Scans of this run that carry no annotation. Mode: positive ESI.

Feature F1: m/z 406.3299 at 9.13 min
382.3271 ... 48
355.0225 ... 52
288.1530 ... 49
273.2144 ... 66
264.2756 ... 100
261.0929 ... 55
254.2106 ... 83
246.0463 ... 49
206.1804 ... 53
203.1156 ... 55
197.0863 ... 53
185.0094 ... 48
184.9850 ... 61
184.0734 ... 59
179.0689 ... 47
160.0712 ... 60
150.1352 ... 58
125.0008 ... 68

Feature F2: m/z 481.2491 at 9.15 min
481.2481 ... 100
479.3424 ... 17
478.3209 ... 11
443.1959 ... 13
425.1911 ... 27
405.2115 ... 12
308.1860 ... 12
289.7651 ... 13
284.7284 ... 14
243.1167 ... 14
193.1326 ... 12
192.9806 ... 12
177.0293 ... 11
171.0815 ... 12
145.1022 ... 12
133.1035 ... 12
133.0347 ... 14
129.9642 ... 11

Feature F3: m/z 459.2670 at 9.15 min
405.2075 ... 9
404.2120 ... 9
403.2491 ... 8
403.2060 ... 29
402.2757 ... 8
347.1410 ... 40
327.1961 ... 8
291.0805 ... 100
277.0593 ... 9
273.0669 ... 10
258.1177 ... 8
197.0418 ... 14
183.9242 ... 10
161.1319 ... 8
159.1146 ... 9
149.1359 ... 9
149.0679 ... 9
147.1206 ... 9

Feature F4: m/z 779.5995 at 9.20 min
777.5947 ... 3
777.5146 ... 4
777.4977 ... 5
723.4858 ... 4
599.4929 ... 4
577.5089 ... 3
436.2095 ... 3
423.2977 ... 8
422.2971 ... 26
421.2944 ... 100
385.2360 ... 9
382.2972 ... 5
381.2977 ... 21
361.2975 ... 3
309.2021 ... 3
184.0757 ... 39
121.0771 ... 4
99.1161 ... 3

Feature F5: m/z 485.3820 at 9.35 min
485.3819 ... 100
482.3313 ... 11
426.0439 ... 10
386.2357 ... 9
344.2623 ... 8
341.3069 ... 9
283.2610 ... 8
255.2290 ... 9
237.1911 ... 10
209.0734 ... 9
184.0711 ... 8
178.0887 ... 8
174.0452 ... 8
150.0256 ... 9
133.9648 ... 8
123.0427 ... 9
107.0917 ... 9
101.0471 ... 12

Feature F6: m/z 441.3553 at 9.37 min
441.3564 ... 100
384.3226 ... 11
375.0816 ... 11
339.2935 ... 11
327.3575 ... 9
326.3060 ... 10
323.1059 ... 12
286.1890 ... 12
211.1421 ... 12
199.1735 ... 9
168.0322 ... 11
165.0564 ... 12
163.0577 ... 10
121.0618 ... 10
120.0795 ... 13
117.0708 ... 12
109.0933 ... 9
98.0975 ... 9

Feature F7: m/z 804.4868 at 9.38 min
804.4831 ... 18
802.4766 ... 4
689.6406 ... 4
662.6166 ... 6
661.6143 ... 9
645.5833 ... 5
374.2082 ... 4
356.3570 ... 4
340.1325 ... 4
268.1615 ... 4
248.2430 ... 4
186.0870 ... 4
185.1364 ... 4
185.0769 ... 10
184.0745 ... 100
179.1114 ... 4
130.0524 ... 4
86.0969 ... 7

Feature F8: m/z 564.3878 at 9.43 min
564.3893 ... 100
505.3686 ... 39
504.3669 ... 63
483.3889 ... 14
482.3833 ... 50
451.2338 ... 16
393.2397 ... 18
392.2473 ... 62
370.2626 ... 14
327.3421 ... 14
310.3119 ... 21
309.3285 ... 19
282.2818 ... 20
258.1346 ... 48
256.0749 ... 14
212.1315 ... 22
197.0420 ... 14
176.1050 ... 22

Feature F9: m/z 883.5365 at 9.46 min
883.5295 ... 100
732.4225 ... 10
694.3715 ... 9
644.3782 ... 9
603.5233 ... 11
582.2449 ... 11
581.2368 ... 8
564.2188 ... 10
550.4935 ... 13
549.4862 ... 42
528.3012 ... 14
472.2383 ... 14
471.2440 ... 10
415.1739 ... 13
340.3166 ... 10
305.9868 ... 18
283.0222 ... 14
162.0766 ... 19

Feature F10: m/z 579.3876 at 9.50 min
579.3880 ... 100
577.5442 ... 21
577.4377 ... 15
577.3744 ... 83
467.2643 ... 38
466.2403 ... 18
465.2434 ... 44
393.1835 ... 21
355.1410 ... 15
353.1219 ... 21
352.1747 ... 15
302.2546 ... 15
264.2691 ... 19
188.1048 ... 14
157.1225 ... 14
133.0852 ... 16
132.0987 ... 15
121.1068 ... 15

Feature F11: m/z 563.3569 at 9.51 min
563.3569 ... 100
544.4503 ... 16
504.3631 ... 36
503.3330 ... 62
391.2051 ... 16
327.3370 ... 46
310.3093 ... 68
276.1338 ... 18
258.1402 ... 19
221.1514 ... 15
197.0831 ... 25
194.1174 ... 17
187.0947 ... 17
179.0728 ... 26
120.0754 ... 17
109.9953 ... 16
83.0877 ... 16
79.0714 ... 16

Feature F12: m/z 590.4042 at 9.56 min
590.4005 ... 100
588.5497 ... 13
554.4722 ... 10
487.3209 ... 9
479.2851 ... 10
478.2797 ... 20
446.2137 ... 9
366.1503 ... 9
346.2767 ... 10
327.3349 ... 17
310.3121 ... 13
291.2149 ... 9
280.2279 ... 10
225.1867 ... 10
181.1337 ... 9
180.9251 ... 13
177.0912 ... 14
100.0266 ... 10

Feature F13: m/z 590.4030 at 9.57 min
590.4005 ... 100
478.2754 ... 16
366.1571 ... 8
312.2927 ... 9
310.3098 ... 14
307.1118 ... 8
281.1706 ... 9
265.1751 ... 16
249.1199 ... 8
243.1142 ... 8
235.0619 ... 8
222.1869 ... 9
215.1791 ... 8
207.1033 ... 8
181.0481 ... 9
177.0919 ... 26
153.1116 ... 10
109.0984 ... 10

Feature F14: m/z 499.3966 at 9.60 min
499.3972 ... 100
497.4042 ... 14
496.4273 ... 15
494.0008 ... 13
457.2735 ... 12
269.8833 ... 14
261.0353 ... 14
237.0350 ... 12
223.0976 ... 23
220.1974 ... 16
212.1689 ... 15
197.1478 ... 15
197.0920 ... 12
195.1044 ... 14
151.1136 ... 11
118.0840 ... 11
105.0709 ... 11
87.0495 ... 15

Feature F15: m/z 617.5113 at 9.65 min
617.5107 ... 100
615.5819 ... 16
540.0031 ... 33
477.9958 ... 23
455.9972 ... 19
429.7695 ... 17
413.9796 ... 16
351.9543 ... 14
335.1973 ... 19
317.1882 ... 25
315.1668 ... 22
291.2388 ... 14
289.1913 ... 33
278.2185 ... 14
253.1153 ... 22
232.1878 ... 13
214.1570 ... 13
185.0987 ... 15

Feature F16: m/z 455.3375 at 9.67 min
452.4124 ... 13
431.2917 ... 13
379.2592 ... 13
284.2825 ... 14
268.3116 ... 12
235.1384 ... 12
200.2047 ... 16
197.0753 ... 13
195.0692 ... 21
189.1613 ... 12
169.1009 ... 13
162.1327 ... 13
154.0590 ... 21
153.0758 ... 15
153.0551 ... 100
127.9574 ... 13
123.0810 ... 13
93.0684 ... 13

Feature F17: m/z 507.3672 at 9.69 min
507.3639 ... 100
505.4139 ... 14
505.2735 ... 13
464.3493 ... 15
334.3180 ... 12
313.2731 ... 21
296.2539 ... 13
254.2474 ... 14
223.1066 ... 16
200.1091 ... 15
195.0999 ... 20
176.1444 ... 13
155.0116 ... 17
137.0937 ... 12
133.0898 ... 15
123.0693 ... 16
98.0268 ... 13
86.0933 ... 15

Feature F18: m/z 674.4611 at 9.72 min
674.4574 ... 100
672.6139 ... 22
672.4634 ... 23
671.4630 ... 21
562.3313 ... 25
523.3501 ... 12
400.2449 ... 12
389.3950 ... 12
270.2557 ... 13
247.1510 ... 13
239.0562 ... 12
237.2218 ... 12
237.1299 ... 13
235.1474 ... 13
223.1333 ... 12
178.8908 ... 12
149.1286 ... 13
135.1154 ... 18

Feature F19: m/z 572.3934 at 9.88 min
572.3928 ... 100
570.4282 ... 15
513.3754 ... 14
512.3669 ... 47
460.2635 ... 26
401.2525 ... 17
400.2476 ... 26
331.2314 ... 17
295.1897 ... 12
266.1388 ... 33
249.1310 ... 19
248.1290 ... 30
239.0538 ... 11
220.1332 ... 14
213.0704 ... 16
193.1209 ... 12
177.0915 ... 20
167.0742 ... 14

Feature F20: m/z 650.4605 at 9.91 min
650.4647 ... 36
648.4442 ... 11
647.4191 ... 19
538.3371 ... 18
492.3369 ... 17
380.2143 ... 14
338.3387 ... 17
313.3279 ... 23
312.3228 ... 38
288.1228 ... 18
282.2819 ... 15
265.2742 ... 22
264.2697 ... 100
261.1640 ... 13
260.1651 ... 39
260.1334 ... 12
248.1337 ... 11
179.1107 ... 17

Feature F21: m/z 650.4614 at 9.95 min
650.4650 ... 73
648.4202 ... 59
647.6243 ... 10
647.4097 ... 87
634.6163 ... 10
633.6644 ... 12
632.6317 ... 28
630.6276 ... 13
589.1544 ... 10
587.3923 ... 10
538.3384 ... 10
493.3372 ... 12
299.1515 ... 12
282.2817 ... 24
265.2711 ... 27
264.2698 ... 100
215.1622 ... 11
177.1166 ... 11

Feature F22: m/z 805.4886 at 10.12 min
731.4218 ... 7
675.3459 ... 16
620.2864 ... 8
619.2896 ... 27
581.2324 ... 16
563.2257 ... 25
529.3095 ... 8
528.3023 ... 22
527.3000 ... 65
473.2456 ... 13
472.2386 ... 18
471.2378 ... 76
417.1793 ... 14
416.1796 ... 18
415.1755 ... 100
184.0745 ... 29
163.1140 ... 12
117.0896 ... 8

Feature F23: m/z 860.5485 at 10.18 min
860.5507 ... 100
858.5349 ... 17
856.5627 ... 7
801.5251 ... 10
800.5273 ... 13
745.4732 ... 7
637.2999 ... 11
619.2849 ... 11
583.3540 ... 6
581.2449 ... 19
577.5075 ... 7
528.3037 ... 19
527.3010 ... 19
472.2357 ... 8
471.2406 ... 25
416.1843 ... 7
415.1795 ... 17
321.1324 ... 9

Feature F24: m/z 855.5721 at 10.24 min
855.5693 ... 100
853.5848 ... 25
852.5744 ... 17
852.5279 ... 26
798.4976 ... 22
691.4454 ... 26
688.4753 ... 19
516.3346 ... 27
477.3116 ... 22
433.2321 ... 25
415.2176 ... 26
379.1843 ... 21
378.1922 ... 42
359.1811 ... 17
341.1272 ... 21
283.0219 ... 18
218.7985 ... 19
146.9904 ... 16

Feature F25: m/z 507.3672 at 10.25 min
507.3673 ... 100
505.3460 ... 23
504.2939 ... 19
472.8098 ... 14
396.2398 ... 19
395.2411 ... 52
394.2316 ... 14
393.2884 ... 16
393.2258 ... 21
326.8225 ... 14
299.1901 ... 16
287.1690 ... 14
237.1546 ... 14
219.2105 ... 13
205.1117 ... 14
134.9354 ... 14
105.0710 ... 14
81.0797 ... 14

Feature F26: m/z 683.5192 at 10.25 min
628.4594 ... 15
576.3547 ... 8
519.3668 ... 13
516.3301 ... 12
382.2234 ... 9
326.1636 ... 8
309.1533 ... 44
308.1507 ... 100
306.1363 ... 15
290.1402 ... 24
288.1249 ... 24
278.1429 ... 8
262.1435 ... 13
260.1331 ... 10
251.0947 ... 13
244.1354 ... 12
234.1477 ... 10
151.0380 ... 11

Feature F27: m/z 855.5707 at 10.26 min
855.5712 ... 100
853.5740 ... 19
852.5240 ... 29
693.5419 ... 15
517.3325 ... 15
516.3293 ... 29
434.2380 ... 15
417.2276 ... 16
415.2180 ... 29
388.2298 ... 17
378.1977 ... 17
376.1706 ... 36
360.1815 ... 16
332.1881 ... 17
269.2243 ... 18
268.1750 ... 17
184.0753 ... 19
81.0707 ... 16

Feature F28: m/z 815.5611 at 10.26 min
813.6774 ... 19
813.5864 ... 15
813.5341 ... 16
812.7843 ... 20
812.5308 ... 15
811.6035 ... 14
797.6717 ... 36
796.6705 ... 16
635.6205 ... 27
634.6143 ... 18
617.6093 ... 14
616.6014 ... 24
233.1774 ... 24
215.1466 ... 16
186.1267 ... 22
185.0790 ... 19
184.0743 ... 100
99.0827 ... 13

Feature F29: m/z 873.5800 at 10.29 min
873.5737 ... 100
869.5699 ... 9
814.5630 ... 15
813.5560 ... 28
792.5793 ... 11
791.5769 ... 18
687.6384 ... 11
596.3945 ... 9
533.3565 ... 9
533.3244 ... 9
435.2140 ... 9
427.2184 ... 9
282.0780 ... 10
264.2711 ... 15
258.1688 ... 9
234.1122 ... 9
132.1054 ... 10
79.0519 ... 9

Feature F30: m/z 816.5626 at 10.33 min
816.5563 ... 73
814.5428 ... 15
813.5638 ... 12
796.6676 ... 11
756.5390 ... 10
645.4279 ... 9
635.6213 ... 9
634.6086 ... 19
633.5813 ... 9
617.6033 ... 17
616.5991 ... 10
604.6050 ... 12
577.5201 ... 11
282.2718 ... 11
264.2686 ... 17
235.1598 ... 8
185.0793 ... 13
184.0745 ... 100

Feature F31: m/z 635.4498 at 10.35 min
635.4496 ... 100
633.6154 ... 16
633.4352 ... 60
632.5721 ... 13
632.4512 ... 11
524.3372 ... 11
523.3241 ... 17
522.3256 ... 15
521.3093 ... 18
411.2037 ... 12
363.1904 ... 12
265.2709 ... 12
264.2975 ... 17
264.2668 ... 36
264.1571 ... 10
250.2547 ... 12
242.0762 ... 14
233.1767 ... 21

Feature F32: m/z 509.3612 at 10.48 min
509.3618 ... 100
507.8227 ... 16
507.5674 ... 13
506.4557 ... 15
506.2919 ... 14
485.3522 ... 13
471.3432 ... 13
397.2381 ... 14
362.1970 ... 15
311.1659 ... 15
291.2656 ... 12
273.0565 ... 14
225.2163 ... 12
218.1312 ... 16
173.0787 ... 12
156.1146 ... 14
123.1198 ... 15
109.1046 ... 15

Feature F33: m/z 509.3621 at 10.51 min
509.3606 ... 100
490.5031 ... 10
465.3738 ... 12
403.2488 ... 11
397.2326 ... 22
361.2068 ... 10
349.2556 ... 10
324.3256 ... 16
320.2538 ... 13
258.1622 ... 12
256.2653 ... 10
238.1624 ... 12
208.8865 ... 11
201.1253 ... 13
156.1445 ... 12
124.1211 ... 9
109.1067 ... 15
95.0521 ... 11

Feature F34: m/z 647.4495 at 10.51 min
647.4443 ... 59
537.3438 ... 18
536.3328 ... 14
379.3130 ... 15
372.1846 ... 15
346.2765 ... 18
282.2832 ... 20
276.2589 ... 15
265.2713 ... 30
264.3245 ... 14
264.2681 ... 61
263.2671 ... 16
262.2520 ... 100
261.1893 ... 15
252.2714 ... 21
223.1005 ... 14
135.1223 ... 14
87.0420 ... 14

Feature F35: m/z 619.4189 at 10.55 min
619.4180 ... 100
617.5099 ... 25
561.3228 ... 14
558.0192 ... 27
540.0051 ... 60
507.2924 ... 20
477.9926 ... 32
475.9904 ... 14
455.9858 ... 15
451.5120 ... 16
428.2173 ... 15
353.9561 ... 27
290.9302 ... 15
253.1058 ... 14
252.2684 ... 15
173.0109 ... 15
125.9964 ... 22
125.0975 ... 15

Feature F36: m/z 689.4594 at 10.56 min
689.4597 ... 100
686.4481 ... 29
671.5173 ... 17
645.3640 ... 21
618.5330 ... 23
551.5057 ... 19
550.4941 ... 24
549.5639 ... 17
549.4913 ... 58
523.4758 ... 28
467.9678 ... 18
313.2773 ... 31
291.1472 ... 17
281.1406 ... 17
276.1203 ... 17
177.1165 ... 17
95.0881 ... 21
87.0458 ... 31

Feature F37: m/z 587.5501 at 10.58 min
587.5487 ... 100
585.4774 ... 21
585.3862 ... 11
567.5857 ... 10
498.2208 ... 11
475.3635 ... 10
437.8517 ... 10
334.3146 ... 12
332.3004 ... 11
323.3116 ... 10
314.2812 ... 10
311.2999 ... 11
302.2132 ... 9
276.1305 ... 11
257.8306 ... 11
196.2113 ... 12
117.0904 ... 12
109.0986 ... 12

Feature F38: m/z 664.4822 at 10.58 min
664.4861 ... 37
662.4982 ... 18
661.4582 ... 18
616.6108 ... 15
615.4139 ... 14
524.4858 ... 21
523.4732 ... 37
508.3687 ... 18
495.2729 ... 17
411.2726 ... 15
301.2878 ... 15
282.2767 ... 35
264.2713 ... 100
262.2567 ... 15
252.2697 ... 25
209.0852 ... 15
190.7752 ... 15
182.9981 ... 16

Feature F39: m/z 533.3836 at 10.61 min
533.3778 ... 22
531.4427 ... 8
531.3835 ... 15
531.2896 ... 6
421.2615 ... 7
408.7897 ... 5
378.3015 ... 14
347.1833 ... 6
310.3068 ... 11
299.3065 ... 24
295.2735 ... 6
283.3355 ... 7
282.2812 ... 100
281.2981 ... 35
254.2456 ... 9
212.2130 ... 5
212.1348 ... 5
86.0640 ... 6

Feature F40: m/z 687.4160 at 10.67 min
687.4105 ... 100
685.6075 ... 13
685.5383 ... 16
685.4263 ... 27
618.5155 ... 24
617.5131 ... 13
554.3701 ... 12
550.4926 ... 16
549.4909 ... 23
354.2295 ... 20
351.2651 ... 13
276.2660 ... 12
260.1338 ... 12
229.1478 ... 15
151.0746 ... 14
135.1248 ... 12
114.8917 ... 13
109.1069 ... 12

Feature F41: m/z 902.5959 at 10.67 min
902.5958 ... 100
900.5728 ... 19
866.4020 ... 9
843.5597 ... 11
739.5449 ... 13
535.3329 ... 11
494.3106 ... 10
491.3231 ... 12
487.3436 ... 12
452.1632 ... 14
432.2254 ... 11
421.2166 ... 9
395.1315 ... 10
315.2016 ... 9
309.1781 ... 11
307.1820 ... 10
261.1672 ... 9
87.0432 ... 11

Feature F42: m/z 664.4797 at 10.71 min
664.4791 ... 100
662.4961 ... 61
553.3607 ... 13
552.3503 ... 46
550.3806 ... 18
508.3625 ... 11
492.3377 ... 28
439.2631 ... 9
390.2753 ... 9
380.2117 ... 18
354.2287 ... 11
336.2177 ... 15
334.2048 ... 9
290.2066 ... 11
281.1277 ... 10
278.1423 ... 14
264.2688 ... 17
111.1199 ... 13

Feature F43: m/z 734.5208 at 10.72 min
734.5109 ... 64
731.5816 ... 13
628.5265 ... 7
617.5035 ... 18
592.5283 ... 11
591.5349 ... 10
577.5364 ... 7
485.2972 ... 9
451.3986 ... 9
300.1606 ... 7
280.2751 ... 7
263.1596 ... 7
261.1673 ... 7
211.0675 ... 7
185.0791 ... 21
184.0749 ... 100
163.1145 ... 8
115.0766 ... 8

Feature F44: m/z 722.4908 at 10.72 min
722.4919 ... 100
720.4695 ... 64
719.4734 ... 48
666.4970 ... 31
627.5236 ... 23
579.5358 ... 33
578.5222 ... 66
577.5189 ... 83
552.3409 ... 24
547.3208 ... 20
339.3053 ... 25
285.0998 ... 35
267.0876 ... 41
265.2741 ... 24
265.0718 ... 21
231.1110 ... 21
184.0736 ... 56
125.1355 ... 34

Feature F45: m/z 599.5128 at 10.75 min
599.5140 ... 100
597.5172 ... 16
596.3848 ... 16
552.5137 ... 17
514.3222 ... 18
369.3414 ... 15
365.3638 ... 18
331.9745 ... 19
323.2459 ... 15
322.3103 ... 25
312.2933 ... 15
283.1711 ... 17
264.2734 ... 15
204.1194 ... 18
203.1776 ... 17
180.9816 ... 20
133.0990 ... 17
81.0707 ... 23

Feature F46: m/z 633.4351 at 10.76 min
633.4318 ... 100
631.4079 ... 14
630.4870 ... 11
522.3231 ... 15
521.3121 ... 38
465.2469 ... 12
372.1695 ... 11
367.3824 ... 13
323.3206 ... 11
264.3113 ... 11
264.2704 ... 59
263.2625 ... 12
252.2736 ... 19
250.1858 ... 11
240.0253 ... 11
223.0650 ... 11
214.1541 ... 13
181.0856 ... 14

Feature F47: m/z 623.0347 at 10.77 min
623.0294 ... 100
620.3705 ... 30
602.0208 ... 33
558.0283 ... 27
541.0080 ... 22
540.0090 ... 66
511.2630 ... 26
464.3583 ... 23
422.2776 ... 21
353.9561 ... 32
340.3712 ... 30
290.9357 ... 22
265.2715 ... 34
264.2720 ... 76
219.1721 ... 21
211.0990 ... 21
168.1380 ... 25
126.0019 ... 21

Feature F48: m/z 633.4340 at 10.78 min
633.4355 ... 100
631.4073 ... 13
523.3209 ... 17
523.2229 ... 7
522.3094 ... 14
521.3112 ... 30
435.6538 ... 7
409.1815 ... 22
339.2940 ... 8
334.1908 ... 7
282.2769 ... 17
265.2802 ... 11
264.2688 ... 28
262.2572 ... 10
252.2654 ... 9
180.7809 ... 7
152.0779 ... 7
151.1087 ... 7

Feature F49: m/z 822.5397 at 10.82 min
822.5401 ... 100
820.5432 ... 60
819.5299 ... 55
818.5621 ... 41
763.5389 ... 25
761.4990 ... 34
760.5288 ... 23
759.5071 ... 25
435.2216 ... 25
399.2388 ... 26
333.1517 ... 26
283.1217 ... 55
265.1085 ... 54
248.1146 ... 29
222.1215 ... 22
219.0998 ... 35
131.0905 ... 25
87.0475 ... 30

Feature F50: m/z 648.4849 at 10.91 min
648.4880 ... 30
645.4899 ... 21
490.3495 ... 42
407.2216 ... 23
406.2287 ... 46
379.2382 ... 18
378.2296 ... 100
360.2186 ... 26
332.2243 ... 19
304.1593 ... 28
286.1450 ... 50
282.2826 ... 20
264.2703 ... 62
263.1311 ... 19
262.2577 ... 23
245.1193 ... 32
226.1322 ... 19
190.1254 ... 53

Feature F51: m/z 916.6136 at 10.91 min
916.6107 ... 100
914.6043 ... 19
912.6292 ... 19
856.5949 ... 12
708.2614 ... 15
596.3660 ... 15
551.3320 ... 12
380.1985 ... 13
379.1917 ... 16
378.2005 ... 12
361.1923 ... 14
292.2204 ... 12
260.1563 ... 14
233.1765 ... 13
227.1002 ... 12
157.1250 ... 12
125.0688 ... 12
118.0884 ... 18

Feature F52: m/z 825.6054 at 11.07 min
825.5933 ... 58
770.5498 ... 21
486.3561 ... 41
477.3226 ... 25
464.3040 ... 48
355.1400 ... 27
353.1805 ... 32
352.2525 ... 21
352.1747 ... 85
351.1677 ... 34
350.1611 ... 36
335.1660 ... 30
334.1651 ... 100
332.1528 ... 34
306.2172 ... 32
304.1613 ... 27
295.1218 ... 22
283.1194 ... 33

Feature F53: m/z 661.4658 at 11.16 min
661.4628 ... 100
659.5084 ... 29
586.8981 ... 12
561.5392 ... 12
549.3342 ... 18
495.2676 ... 12
478.3206 ... 16
477.3219 ... 22
313.2983 ... 14
313.2737 ... 12
302.2093 ... 12
297.1970 ... 13
295.1921 ... 27
233.1975 ... 13
225.0764 ... 13
117.0967 ... 13
109.1047 ... 12
87.0421 ... 13

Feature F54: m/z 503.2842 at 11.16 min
503.2834 ... 100
501.5222 ... 11
501.3596 ... 14
471.4270 ... 12
466.3779 ... 9
459.3088 ... 20
458.2770 ... 13
399.2328 ... 14
341.1894 ... 9
303.2261 ... 11
280.8739 ... 9
280.1481 ... 11
250.2769 ... 11
188.0665 ... 12
178.1550 ... 16
163.0806 ... 15
124.0857 ... 12
110.0702 ... 9

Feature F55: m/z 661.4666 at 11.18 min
661.4639 ... 100
659.4929 ... 8
604.4503 ... 8
549.3419 ... 10
517.4285 ... 11
477.3167 ... 22
437.2175 ... 8
421.1760 ... 8
399.3034 ... 9
297.2098 ... 14
266.2709 ... 9
264.2720 ... 8
246.2308 ... 8
244.1763 ... 8
181.0993 ... 8
177.0956 ... 8
167.0779 ... 8
95.0853 ... 8

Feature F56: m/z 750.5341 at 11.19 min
750.5297 ... 32
748.5275 ... 100
747.5020 ... 75
746.5490 ... 19
689.5193 ... 13
688.5104 ... 20
687.4738 ... 13
686.5295 ... 7
667.5251 ... 8
666.5242 ... 15
636.4113 ... 8
536.3915 ... 8
424.2699 ... 6
403.2629 ... 8
269.1030 ... 13
251.0941 ... 21
211.0848 ... 6
184.0763 ... 12

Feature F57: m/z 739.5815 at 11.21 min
737.4760 ... 8
695.4408 ... 9
684.5176 ... 11
682.4987 ... 11
578.5303 ... 9
366.1604 ... 8
327.1678 ... 9
326.1617 ... 9
309.1570 ... 16
308.1499 ... 100
306.1353 ... 11
290.1380 ... 15
288.1247 ... 12
280.1516 ... 10
270.1145 ... 8
269.1065 ... 14
262.1448 ... 8
251.0927 ... 9

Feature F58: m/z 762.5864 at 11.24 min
762.5853 ... 32
760.5280 ... 8
759.6094 ... 8
758.5560 ... 6
703.5399 ... 9
702.5276 ... 11
680.5353 ... 7
362.2024 ... 7
320.1967 ... 7
243.1796 ... 7
215.1761 ... 8
198.2236 ... 6
185.0746 ... 10
184.0750 ... 100
175.1298 ... 15
139.8913 ... 7
108.0854 ... 7
86.1042 ... 7

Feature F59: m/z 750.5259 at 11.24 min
750.5276 ... 62
748.5170 ... 100
747.5898 ... 19
747.5024 ... 72
746.5459 ... 20
688.5228 ... 19
686.5399 ... 10
666.5197 ... 14
638.3859 ... 13
636.4073 ... 21
383.2408 ... 11
269.1042 ... 14
253.1150 ... 10
251.0911 ... 38
251.0351 ... 10
211.0987 ... 10
203.1317 ... 15
173.1860 ... 10

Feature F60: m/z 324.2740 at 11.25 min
324.2716 ... 100
294.2248 ... 7
276.7647 ... 5
200.0808 ... 6
196.1219 ... 6
161.9808 ... 7
154.0773 ... 6
149.1285 ... 7
140.0754 ... 11
132.0779 ... 8
130.0661 ... 7
126.0353 ... 5
124.0348 ... 7
114.0366 ... 6
112.0229 ... 12
99.0132 ... 10
87.0254 ... 7
74.0316 ... 9

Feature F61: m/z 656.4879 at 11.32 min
656.4862 ... 100
547.3798 ... 13
546.3742 ... 11
545.3707 ... 13
544.3633 ... 47
477.3189 ... 16
434.2959 ... 8
432.2373 ... 23
416.2529 ... 7
325.2578 ... 7
288.2348 ... 7
264.1210 ... 23
256.0910 ... 7
237.1334 ... 7
236.1294 ... 8
225.0775 ... 20
151.0797 ... 7
107.0466 ... 8

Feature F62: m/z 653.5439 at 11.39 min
546.3734 ... 11
545.3868 ... 9
544.3582 ... 31
283.1352 ... 11
282.1336 ... 13
281.1284 ... 7
280.1175 ... 18
266.1393 ... 9
265.1275 ... 23
264.1245 ... 100
262.1063 ... 26
225.0756 ... 45
207.0666 ... 7
193.1418 ... 7
192.1368 ... 19
190.1246 ... 12
179.0714 ... 8
163.1107 ... 9

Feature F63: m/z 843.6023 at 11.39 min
843.6028 ... 100
840.6040 ... 25
784.6485 ... 17
784.5876 ... 70
783.5856 ... 48
762.5984 ... 24
761.6078 ... 19
666.6518 ... 22
615.4909 ... 18
413.1803 ... 19
375.3315 ... 17
324.1497 ... 18
306.1437 ... 19
300.1562 ... 17
264.2724 ... 19
203.1316 ... 17
181.1334 ... 18
164.0108 ... 17

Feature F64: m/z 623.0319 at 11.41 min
623.0329 ... 100
621.5123 ... 33
621.3723 ... 34
620.3647 ... 76
619.5909 ... 41
601.5614 ... 31
590.5193 ... 31
579.3943 ... 31
491.2996 ... 31
351.3125 ... 32
280.2603 ... 28
271.7965 ... 44
265.2604 ... 30
264.2660 ... 29
262.2554 ... 83
251.0727 ... 38
200.1255 ... 30
175.1455 ... 30

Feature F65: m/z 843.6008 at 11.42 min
843.6030 ... 100
841.6249 ... 15
784.5920 ... 18
783.5866 ... 31
782.5321 ... 13
761.5963 ... 18
731.4755 ... 17
347.1758 ... 16
308.1472 ... 14
289.1266 ... 14
273.1158 ... 13
203.1311 ... 13
200.1193 ... 17
157.1247 ... 18
149.1406 ... 13
125.0707 ... 13
124.0923 ... 13
115.1132 ... 13

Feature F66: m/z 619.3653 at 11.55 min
619.3660 ... 100
616.5867 ... 25
574.3967 ... 15
573.3644 ... 23
559.4862 ... 19
558.0195 ... 34
540.0064 ... 17
478.0148 ... 19
473.4017 ... 15
415.2080 ... 16
388.1251 ... 16
365.1886 ... 16
349.9695 ... 15
264.2727 ... 30
262.2602 ... 16
250.9190 ... 18
162.1403 ... 15
146.9133 ... 19

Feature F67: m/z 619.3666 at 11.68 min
619.3709 ... 100
615.5915 ... 26
573.3658 ... 22
558.0117 ... 38
540.0059 ... 40
538.0823 ... 22
501.7234 ... 30
478.0675 ... 24
477.9970 ... 45
476.0009 ... 29
443.4182 ... 25
362.3115 ... 23
313.1932 ... 24
264.2681 ... 29
262.2661 ... 31
259.1729 ... 24
233.1766 ... 30
150.1330 ... 24

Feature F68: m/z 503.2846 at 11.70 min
503.2841 ... 100
501.3635 ... 9
501.1896 ... 7
500.5891 ... 8
458.3646 ... 12
458.2837 ... 13
457.2803 ... 27
447.3284 ... 8
411.2689 ... 13
399.2402 ... 9
373.0835 ... 8
337.8242 ... 9
298.2216 ... 8
262.1772 ... 10
242.2483 ... 7
232.1277 ... 10
210.1387 ... 8
149.0561 ... 13

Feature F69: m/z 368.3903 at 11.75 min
368.3925 ... 100
366.8472 ... 6
325.3293 ... 7
324.3283 ... 7
311.1457 ... 8
307.3842 ... 6
307.1543 ... 6
284.3029 ... 7
277.2151 ... 6
262.0933 ... 10
226.2264 ... 6
205.1944 ... 9
200.2190 ... 11
188.2249 ... 9
177.1723 ... 10
102.0930 ... 8
99.9691 ... 8
86.0639 ... 9

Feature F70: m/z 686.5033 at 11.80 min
668.5240 ... 16
641.1936 ... 17
628.5718 ... 18
615.5043 ... 17
549.5026 ... 48
495.4565 ... 18
437.3033 ... 16
429.0866 ... 18
418.2726 ... 16
390.9939 ... 17
341.3555 ... 19
293.2784 ... 21
231.1414 ... 16
173.8569 ... 17
164.0166 ... 23
131.0704 ... 17
121.0993 ... 18
101.0715 ... 100

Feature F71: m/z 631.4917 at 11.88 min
631.4914 ... 100
629.5577 ... 9
629.4380 ... 9
629.3234 ... 9
628.5346 ... 11
613.4030 ... 12
576.4886 ... 9
467.4047 ... 9
418.2515 ... 10
363.3296 ... 9
321.2366 ... 12
320.2238 ... 11
319.2264 ... 13
291.1948 ... 10
262.2539 ... 12
194.0452 ... 9
154.1268 ... 10
140.1031 ... 10

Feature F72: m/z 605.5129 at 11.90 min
605.5172 ... 90
603.4176 ... 96
602.4937 ... 100
557.4958 ... 50
528.3643 ... 47
524.2736 ... 50
486.5185 ... 38
475.2807 ... 43
461.0958 ... 46
353.3468 ... 44
339.3379 ... 39
323.2617 ... 44
309.2932 ... 44
264.2735 ... 67
197.0753 ... 42
179.9986 ... 41
165.1664 ... 36
87.0458 ... 39

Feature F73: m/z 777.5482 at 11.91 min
777.5486 ... 100
775.5343 ... 61
734.7438 ... 11
718.5276 ... 11
693.9919 ... 13
683.5736 ... 11
665.4079 ... 14
656.2753 ... 10
634.5806 ... 11
607.3969 ... 11
559.3093 ... 11
464.2301 ... 10
354.9368 ... 11
351.1793 ... 12
267.1235 ... 11
224.0935 ... 11
221.0820 ... 10
177.0584 ... 10

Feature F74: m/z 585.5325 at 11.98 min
585.5345 ... 100
582.5612 ... 14
567.5709 ... 11
477.3153 ... 13
467.1855 ... 12
459.3430 ... 11
446.3694 ... 13
409.1986 ... 12
323.2956 ... 11
322.2599 ... 12
308.3046 ... 13
306.1304 ... 12
285.2585 ... 15
274.1782 ... 11
260.2169 ... 12
147.1905 ... 12
135.1224 ... 17
105.0302 ... 13

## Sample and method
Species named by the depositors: Homo sapiens
Acquired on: maXis
Preparation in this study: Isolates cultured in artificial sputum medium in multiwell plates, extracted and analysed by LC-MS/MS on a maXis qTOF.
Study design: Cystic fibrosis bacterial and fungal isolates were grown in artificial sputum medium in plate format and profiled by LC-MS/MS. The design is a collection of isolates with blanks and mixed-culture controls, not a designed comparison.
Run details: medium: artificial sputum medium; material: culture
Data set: CF Strains ASM Media
MassIVE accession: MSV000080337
